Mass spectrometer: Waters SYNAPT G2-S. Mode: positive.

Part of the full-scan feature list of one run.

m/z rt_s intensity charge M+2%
295.149 141 1.6e3 - -
139.075 145 3.3e3 - -
423.124 145 2.9e3 - -
165.091 145 2.9e3 - -
282.133 145 2.8e3 - -
189.091 145 2.5e3 - -
189.054 145 2.2e3 - -
191.143 145 1.7e3 - -
249.147 145 1.6e3 - -
159.117 149 2.9e3 - -
429.171 149 2.8e3 - -
453.171 149 2.1e3 - -
195.100 149 1.9e3 - -
209.153 149 1.3e3 - -
121.101 153 3.1e3 - -
121.065 158 3.3e3 - -
238.107 158 3.0e3 - -
131.086 158 3.0e3 - -
211.094 158 2.9e3 - -
137.096 158 2.1e3 - -
161.133 158 2.1e3 - -
201.163 161 2.7e3 - -
163.112 161 2.1e3 - -
128.062 161 1.5e3 - -
199.148 161 1.4e3 - -
179.987 166 3.1e3 - -
193.086 166 2.7e3 - -
581.256 166 2.4e3 - -
297.130 166 1.5e3 - -
171.149 166 8.6e2 - -
111.081 170 3.2e3 - -
315.123 170 2.9e3 - -
485.195 170 2.1e3 - -
279.093 170 1.9e3 - -
235.094 170 1.6e3 - -
207.064 170 1.5e3 - -
343.136 174 3.0e3 - -
113.987 174 2.1e3 - -
451.156 174 1.7e3 - -
374.149 174 1.2e3 - -
